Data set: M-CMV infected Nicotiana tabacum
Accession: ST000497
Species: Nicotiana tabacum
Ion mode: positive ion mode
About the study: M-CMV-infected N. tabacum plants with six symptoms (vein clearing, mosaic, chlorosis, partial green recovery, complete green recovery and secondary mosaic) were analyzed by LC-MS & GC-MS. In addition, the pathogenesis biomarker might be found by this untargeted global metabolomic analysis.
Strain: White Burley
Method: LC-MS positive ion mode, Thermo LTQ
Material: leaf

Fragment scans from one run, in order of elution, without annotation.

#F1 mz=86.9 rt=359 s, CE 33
{"ms2": [[54.9, 1], [69.0, 1], [70.0, 1], [86.8, 100]]}

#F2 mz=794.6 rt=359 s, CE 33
{"ms2": [[333.3, 3], [335.2, 8], [336.3, 4], [337.4, 3], [522.6, 2], [595.6, 8], [596.7, 19], [613.1, 4], [613.9, 71], [614.7, 100], [757.5, 2], [758.6, 8]]}

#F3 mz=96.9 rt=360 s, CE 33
{"ms2": [[95.9, 100], [96.9, 21]]}

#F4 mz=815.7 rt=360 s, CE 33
{"ms2": [[284.6, 3], [443.5, 3], [447.6, 4], [483.5, 3], [495.6, 9], [519.6, 5], [520.7, 6], [521.9, 9], [535.4, 14], [536.5, 4], [629.1, 8], [629.8, 11], [630.7, 3], [632.7, 2], [727.5, 2], [738.7, 3], [754.3, 2], [756.3, 2], [796.4, 2], [797.7, 100]]}

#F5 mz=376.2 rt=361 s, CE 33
{"ms2": [[341.6, 3], [359.2, 100]]}

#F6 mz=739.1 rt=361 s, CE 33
{"ms2": [[320.4, 4], [450.5, 6], [481.7, 3], [482.6, 65], [483.5, 100], [484.5, 18], [492.6, 5], [493.6, 8], [494.5, 3], [510.5, 9], [511.6, 16], [512.5, 3], [556.7, 11], [557.8, 33], [558.9, 9], [574.9, 11], [575.6, 29], [576.6, 10], [706.8, 3], [719.7, 52], [720.7, 11], [721.8, 5]]}

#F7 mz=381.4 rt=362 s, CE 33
{"ms2": [[164.2, 32], [213.1, 87], [247.4, 100], [251.0, 98], [313.0, 94], [349.9, 86], [361.4, 88], [363.2, 51]]}

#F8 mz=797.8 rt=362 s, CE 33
{"ms2": [[519.5, 100], [520.5, 24]]}

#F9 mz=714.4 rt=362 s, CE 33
{"ms2": [[343.3, 5], [344.4, 4], [516.7, 3], [534.5, 19], [552.4, 3], [696.5, 100]]}

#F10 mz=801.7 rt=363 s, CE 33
{"ms2": [[336.2, 2], [397.2, 3], [461.8, 4], [463.5, 3], [519.5, 16], [520.5, 41], [521.6, 43], [522.5, 8], [538.5, 2], [613.8, 4], [615.3, 2], [647.1, 3], [724.8, 5], [780.6, 5], [781.8, 3], [783.7, 100]]}

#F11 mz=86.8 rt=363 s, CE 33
{"ms2": [[86.1, 10], [87.0, 100]]}

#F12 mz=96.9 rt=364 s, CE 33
{"ms2": [[95.8, 100], [96.9, 26]]}

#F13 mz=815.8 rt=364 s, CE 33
{"ms2": [[315.2, 2], [519.5, 11], [520.3, 5], [521.6, 6], [533.5, 5], [534.4, 5], [535.5, 7], [538.7, 2], [561.1, 4], [603.9, 4], [606.6, 4], [614.8, 5], [628.9, 4], [629.6, 23], [630.7, 9], [632.6, 3], [738.3, 10], [738.9, 4], [761.4, 3], [779.7, 3], [784.7, 2], [797.9, 100]]}

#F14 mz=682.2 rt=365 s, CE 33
{"ms2": [[293.4, 13], [369.5, 13], [383.2, 13], [415.4, 22], [424.5, 12], [425.7, 11], [493.2, 17], [501.3, 13], [506.7, 15], [573.9, 12], [614.0, 24], [630.0, 14], [645.6, 55], [646.8, 54], [649.1, 21], [649.7, 23], [650.6, 12], [658.4, 26], [663.3, 80], [664.0, 29], [664.7, 100], [667.4, 14]]}

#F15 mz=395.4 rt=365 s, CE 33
{"ms2": [[153.0, 100], [264.2, 4], [264.9, 22]]}

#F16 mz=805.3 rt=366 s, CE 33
{"ms2": [[319.3, 6], [497.7, 7], [499.4, 6], [521.8, 5], [523.6, 8], [549.1, 13], [550.0, 5], [575.7, 5], [605.0, 9], [605.8, 7], [618.8, 15], [619.8, 14], [629.7, 17], [651.7, 5], [719.8, 6], [726.6, 11], [736.6, 12], [758.1, 9], [758.7, 8], [759.7, 6], [785.7, 100], [786.8, 15]]}

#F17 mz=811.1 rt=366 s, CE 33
{"ms2": [[416.6, 8], [417.5, 100]]}

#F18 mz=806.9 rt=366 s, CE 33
{"ms2": [[339.6, 21], [385.4, 33], [430.7, 24], [491.6, 31], [541.4, 31], [549.8, 89], [626.0, 47], [633.7, 100], [745.5, 42], [787.9, 24]]}

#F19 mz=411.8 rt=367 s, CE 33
{"ms2": [[154.8, 64], [213.2, 45], [251.3, 56], [252.8, 25], [255.1, 49], [270.4, 76], [294.4, 39], [313.9, 76], [332.2, 97], [335.9, 32], [339.5, 32], [341.8, 37], [355.3, 34], [364.6, 30], [383.1, 76], [392.7, 29], [393.6, 56], [395.3, 100], [397.6, 46], [398.6, 45], [410.2, 69], [411.6, 38]]}

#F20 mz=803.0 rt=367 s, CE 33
{"ms2": [[398.4, 4], [407.6, 2], [504.8, 4], [564.3, 2], [593.7, 7], [604.1, 6], [617.8, 18], [718.1, 2], [719.0, 2], [724.4, 3], [725.5, 3], [772.9, 9], [783.2, 9], [783.8, 100], [784.7, 37]]}

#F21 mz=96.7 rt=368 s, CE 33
{"ms2": [[96.0, 100], [97.0, 71]]}

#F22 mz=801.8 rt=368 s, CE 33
{"ms2": [[343.7, 4], [417.5, 3], [432.5, 2], [434.4, 3], [448.5, 3], [518.4, 5], [533.7, 5], [593.5, 4], [615.6, 3], [625.7, 3], [661.0, 6], [687.5, 2], [713.5, 6], [724.7, 11], [736.8, 3], [755.2, 3], [761.0, 4], [765.5, 3], [770.7, 3], [782.0, 5], [783.6, 100], [784.6, 4]]}

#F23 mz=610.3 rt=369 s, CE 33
{"ms2": [[221.2, 5], [267.1, 16], [269.1, 3], [281.1, 8], [285.0, 10], [298.7, 3], [355.2, 100], [356.2, 14], [371.0, 5], [415.2, 3], [489.2, 2], [577.2, 2]]}

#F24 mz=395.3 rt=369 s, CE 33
{"ms2": [[153.0, 100], [264.5, 9], [265.1, 22]]}

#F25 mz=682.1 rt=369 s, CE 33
{"ms2": [[261.7, 17], [262.4, 41], [265.1, 16], [369.5, 25], [370.8, 28], [383.4, 21], [491.8, 24], [500.7, 45], [519.6, 33], [544.5, 19], [566.7, 18], [617.2, 29], [623.8, 16], [625.7, 20], [646.8, 53], [648.8, 16], [649.6, 75], [662.9, 51], [663.7, 96], [664.6, 100], [665.6, 33], [672.2, 17]]}

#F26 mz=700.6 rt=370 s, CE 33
{"ms2": [[269.4, 5], [331.2, 3], [339.5, 2], [357.3, 55], [358.3, 11], [369.6, 2], [375.1, 8], [385.4, 2], [394.8, 4], [411.5, 4], [429.4, 100], [430.4, 22], [681.4, 34], [682.6, 19], [683.4, 59]]}

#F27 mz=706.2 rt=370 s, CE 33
{"ms2": [[335.3, 18], [369.4, 50], [371.5, 11], [409.3, 8], [439.7, 8], [453.6, 8], [551.6, 18], [583.9, 11], [624.8, 9], [641.1, 16], [644.9, 12], [645.9, 59], [647.2, 12], [655.2, 12], [659.3, 73], [660.2, 30], [670.7, 15], [673.6, 9], [686.1, 8], [686.9, 41], [687.6, 100], [688.6, 49]]}

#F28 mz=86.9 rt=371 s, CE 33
{"ms2": [[86.0, 12], [86.9, 100]]}

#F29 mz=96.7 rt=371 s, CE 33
{"ms2": [[94.9, 2], [96.9, 100]]}

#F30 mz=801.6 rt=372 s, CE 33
{"ms2": [[264.2, 3], [369.7, 5], [460.5, 3], [481.9, 3], [504.7, 6], [518.2, 3], [519.6, 3], [546.4, 4], [615.2, 8], [638.8, 5], [642.2, 3], [659.9, 10], [679.2, 6], [692.2, 6], [698.5, 3], [700.0, 3], [724.4, 7], [725.0, 8], [765.3, 29], [766.5, 5], [782.7, 11], [783.8, 100]]}

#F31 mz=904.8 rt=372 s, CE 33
{"ms2": [[491.6, 11], [507.6, 14], [575.5, 31], [577.7, 11], [603.6, 40], [604.6, 22], [605.5, 24], [613.8, 19], [626.9, 38], [627.8, 100], [629.6, 26], [631.7, 26], [769.5, 15], [849.9, 10], [852.0, 30], [867.5, 35], [868.4, 34], [869.7, 67], [884.8, 16], [885.7, 38], [886.8, 20], [887.6, 18]]}

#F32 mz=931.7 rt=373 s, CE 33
{"ms2": [[405.3, 3], [491.5, 6], [519.6, 3], [653.5, 100], [654.6, 26], [681.6, 46], [682.6, 14], [769.7, 7], [770.7, 3], [877.8, 3], [895.8, 3]]}

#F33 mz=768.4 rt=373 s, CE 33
{"ms2": [[309.3, 3], [311.4, 3], [335.5, 4], [337.4, 7], [467.5, 7], [489.5, 4], [491.7, 3], [493.7, 4], [494.8, 3], [495.6, 9], [521.6, 5], [523.5, 3], [549.6, 4], [571.7, 28], [577.8, 3], [589.6, 100], [733.6, 9], [749.7, 3], [751.4, 5]]}

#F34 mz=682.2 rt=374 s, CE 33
{"ms2": [[211.4, 10], [273.7, 10], [311.3, 12], [370.5, 11], [386.4, 11], [409.5, 9], [425.5, 12], [506.7, 14], [519.6, 39], [520.7, 10], [546.8, 10], [547.8, 11], [635.6, 19], [637.0, 14], [646.8, 32], [647.5, 13], [649.7, 13], [660.8, 10], [662.7, 29], [663.9, 48], [664.7, 100], [665.9, 10]]}

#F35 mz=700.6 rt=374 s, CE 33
{"ms2": [[269.1, 2], [339.5, 2], [357.3, 31], [358.4, 6], [375.2, 6], [394.6, 5], [395.6, 2], [429.3, 63], [430.3, 14], [681.3, 25], [683.0, 40], [683.6, 100]]}

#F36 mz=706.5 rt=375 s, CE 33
{"ms2": [[243.3, 4], [244.3, 3], [303.4, 9], [335.4, 4], [369.6, 100], [370.5, 3], [385.3, 5], [423.4, 15], [449.6, 4], [453.5, 5], [519.6, 14], [533.6, 15], [570.2, 6], [583.7, 3], [645.9, 10], [652.6, 3], [660.5, 4], [670.8, 8], [671.5, 46], [687.3, 13], [688.5, 21], [689.5, 7]]}

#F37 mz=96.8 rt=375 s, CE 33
{"ms2": [[95.9, 100], [96.9, 48]]}

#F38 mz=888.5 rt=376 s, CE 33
{"ms2": [[283.2, 5], [341.5, 3], [589.7, 2], [595.5, 4], [596.6, 5], [597.7, 5], [598.7, 2], [601.7, 2], [625.7, 2], [626.8, 8], [627.6, 12], [851.2, 9], [851.9, 100], [852.8, 96], [853.8, 21], [868.8, 5], [869.8, 6], [870.9, 4]]}

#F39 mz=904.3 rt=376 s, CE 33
{"ms2": [[491.5, 31], [575.8, 41], [601.7, 22], [603.7, 94], [604.7, 48], [605.6, 45], [613.8, 30], [625.6, 81], [626.6, 62], [629.6, 61], [630.7, 24], [631.8, 40], [647.4, 18], [849.9, 25], [852.0, 58], [867.5, 68], [868.3, 46], [869.0, 49], [869.8, 76], [884.9, 40], [885.8, 100], [886.9, 18]]}

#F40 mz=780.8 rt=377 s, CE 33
{"ms2": [[482.5, 14], [500.5, 30], [502.6, 28], [507.5, 11], [509.6, 22], [518.6, 13], [520.5, 24], [521.6, 14], [524.0, 11], [633.6, 8], [648.8, 11], [682.0, 10], [699.8, 9], [732.8, 10], [743.8, 45], [744.7, 100], [745.5, 24], [751.8, 10], [760.9, 31], [761.7, 43], [762.7, 11], [763.5, 24]]}

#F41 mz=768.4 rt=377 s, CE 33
{"ms2": [[311.4, 8], [335.3, 16], [337.4, 2], [571.8, 34], [589.6, 100], [733.7, 6]]}

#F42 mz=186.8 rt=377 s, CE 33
{"ms2": [[87.9, 3], [122.9, 4], [140.1, 2], [142.0, 3], [150.9, 9], [152.0, 3], [153.8, 19], [155.0, 30], [158.1, 2], [159.0, 4], [168.2, 22], [169.0, 100], [170.1, 10], [171.8, 3], [172.9, 3], [187.0, 3]]}

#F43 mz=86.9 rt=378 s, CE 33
{"ms2": [[86.0, 7], [86.9, 100]]}

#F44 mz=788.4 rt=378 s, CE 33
{"ms2": [[603.7, 100]]}

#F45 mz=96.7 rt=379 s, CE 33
{"ms2": [[68.9, 1], [79.1, 1], [96.8, 100]]}

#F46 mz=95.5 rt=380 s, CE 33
{"ms2": [[95.0, 88], [95.9, 100]]}

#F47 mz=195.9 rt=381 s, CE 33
{"ms2": [[163.9, 100], [177.1, 2], [178.1, 2], [181.3, 2], [182.0, 3]]}

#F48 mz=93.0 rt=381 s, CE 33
{"ms2": [[60.8, 4], [73.9, 1], [75.0, 1], [93.1, 100]]}

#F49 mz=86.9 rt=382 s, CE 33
{"ms2": [[54.9, 1], [57.0, 1], [57.9, 1], [58.9, 1], [68.9, 1], [69.9, 1], [86.8, 100]]}

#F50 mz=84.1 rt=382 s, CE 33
{"ms2": [[83.8, 100]]}

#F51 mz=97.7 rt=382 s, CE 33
{"ms2": [[69.0, 1], [69.9, 1], [97.9, 100]]}

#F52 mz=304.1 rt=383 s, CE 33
{"ms2": [[110.9, 2], [199.1, 28], [271.0, 3], [272.0, 3], [285.4, 4], [286.4, 40], [287.0, 100], [288.7, 2]]}

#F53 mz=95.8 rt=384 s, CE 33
{"ms2": [[95.0, 100], [95.9, 100]]}

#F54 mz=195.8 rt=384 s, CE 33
{"ms2": [[163.9, 100], [181.7, 5]]}

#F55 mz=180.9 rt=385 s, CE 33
{"ms2": [[132.2, 5], [132.9, 61], [134.0, 100], [135.0, 20], [148.0, 3], [149.0, 14], [161.1, 2], [162.2, 6], [163.1, 42], [164.0, 3]]}

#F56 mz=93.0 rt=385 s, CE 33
{"ms2": [[60.9, 5], [74.9, 2], [93.2, 100]]}

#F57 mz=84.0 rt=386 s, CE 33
{"ms2": [[82.9, 2], [83.9, 100]]}

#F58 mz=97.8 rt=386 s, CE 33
{"ms2": [[55.0, 1], [68.9, 1], [69.9, 1], [97.8, 100]]}

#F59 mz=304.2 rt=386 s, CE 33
{"ms2": [[111.0, 2], [199.1, 20], [272.0, 2], [286.3, 23], [287.0, 100]]}

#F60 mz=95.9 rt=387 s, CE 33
{"ms2": [[94.9, 100], [95.8, 86]]}

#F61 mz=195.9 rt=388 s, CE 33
{"ms2": [[163.9, 100], [181.9, 3]]}

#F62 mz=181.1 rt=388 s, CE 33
{"ms2": [[132.1, 5], [133.0, 61], [134.0, 100], [135.0, 25], [148.9, 12], [161.9, 6], [163.0, 35], [164.1, 6]]}

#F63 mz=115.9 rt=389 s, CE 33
{"ms2": [[83.9, 100], [87.9, 2], [96.9, 7], [97.9, 3], [115.9, 76]]}
